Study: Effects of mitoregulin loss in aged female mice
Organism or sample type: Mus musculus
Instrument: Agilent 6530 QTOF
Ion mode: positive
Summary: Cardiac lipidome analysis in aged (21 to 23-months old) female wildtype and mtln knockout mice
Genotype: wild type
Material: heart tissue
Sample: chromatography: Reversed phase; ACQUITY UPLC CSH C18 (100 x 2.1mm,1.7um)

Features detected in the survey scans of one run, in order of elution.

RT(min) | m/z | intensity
7.91 | 1148.829 | 2.4e3
7.91 | 1658.210 | 1.9e3
7.91 | 844.588 | 1.8e3
7.92 | 538.521 | 1.2e4
7.92 | 879.660 | 9.5e3
7.92 | 1672.223 | 8.8e3
7.92 | 893.675 | 8.8e3
7.92 | 520.511 | 3.4e3
7.92 | 1569.123 | 3.2e3
7.92 | 979.577 | 2.3e3
7.93 | 1607.109 | 1.0e4
7.93 | 574.922 | 2.4e3
7.94 | 815.556 | 1.4e4
7.94 | 692.523 | 9.4e3
7.94 | 1070.645 | 8.0e3
7.94 | 780.608 | 7.3e3
7.94 | 1542.096 | 4.4e3
7.94 | 1084.659 | 4.1e3
7.94 | 605.552 | 4.0e3
7.94 | 1654.192 | 2.3e3
7.94 | 1651.159 | 2.1e3
7.95 | 832.585 | 2.5e4
7.95 | 858.600 | 8.5e3
7.95 | 1206.804 | 4.9e3
7.95 | 1612.159 | 4.5e3
7.95 | 756.584 | 3.4e3
7.95 | 1005.591 | 2.6e3
7.95 | 938.612 | 2.3e3
7.95 | 831.558 | 2.1e3
7.95 | 817.585 | 1.9e3
7.95 | 1614.154 | 1.9e3
7.97 | 733.622 | 2.6e4
7.97 | 1624.200 | 1.5e4
7.97 | 785.592 | 4.0e3
7.97 | 1520.161 | 2.4e3
7.98 | 1547.180 | 8.3e3
7.98 | 1537.144 | 3.4e3
7.98 | 943.176 | 1.8e3
7.99 | 1600.154 | 1.1e4
7.99 | 582.510 | 2.9e3
7.99 | 1510.090 | 2.7e3
8.00 | 788.958 | 1.8e4
8.00 | 840.601 | 7.6e3
8.00 | 780.585 | 7.3e3
8.00 | 798.096 | 5.7e3
8.00 | 887.720 | 3.9e3
8.00 | 1036.661 | 3.7e3
8.00 | 816.580 | 3.6e3
8.00 | 1619.169 | 3.0e3
8.00 | 810.092 | 2.9e3
8.00 | 1190.388 | 1.9e3
8.01 | 1594.171 | 7.9e3
8.01 | 1504.130 | 4.9e3
8.01 | 844.620 | 4.2e3
8.01 | 1201.879 | 2.5e3
8.01 | 826.577 | 1.9e3
8.01 | 1597.649 | 1.9e3
8.03 | 720.547 | 7.9e3
8.03 | 856.584 | 6.1e3
8.03 | 1592.154 | 3.5e3
8.03 | 1640.158 | 2.6e3
8.03 | 1658.200 | 2.2e3
8.03 | 828.570 | 2.2e3
8.03 | 876.573 | 2.1e3
8.04 | 1634.204 | 1.2e4
8.04 | 871.605 | 5.0e3
8.04 | 740.534 | 2.7e3
8.04 | 1567.142 | 1.9e3
8.05 | 564.535 | 1.1e4
8.05 | 708.555 | 4.0e3
8.05 | 1583.116 | 3.3e3
8.06 | 518.389 | 2.1e3
8.06 | 546.525 | 2.0e3
8.06 | 874.638 | 2.0e3
8.07 | 738.543 | 1.2e4
8.07 | 1616.158 | 1.1e4
8.07 | 1486.092 | 6.1e3
8.07 | 759.584 | 5.7e3
8.07 | 1034.763 | 2.3e3
8.07 | 624.515 | 1.9e3
8.09 | 658.540 | 1.6e4
8.09 | 659.535 | 7.9e3
8.09 | 698.592 | 4.8e3
8.09 | 1528.128 | 3.6e3
8.09 | 703.571 | 2.2e3
8.10 | 1558.086 | 1.8e4
8.10 | 772.588 | 1.3e4
8.10 | 855.658 | 1.3e4
8.10 | 869.673 | 1.1e4
8.10 | 627.534 | 2.6e3
8.10 | 1532.111 | 2.3e3
8.11 | 758.582 | 1.2e4
8.11 | 608.525 | 1.1e4
8.11 | 624.421 | 3.5e3
8.11 | 817.571 | 2.9e3
8.11 | 1558.585 | 1.9e3
8.12 | 764.556 | 1.3e4
8.12 | 1588.144 | 6.4e3
8.12 | 1513.119 | 5.8e3
8.12 | 1575.116 | 4.3e3
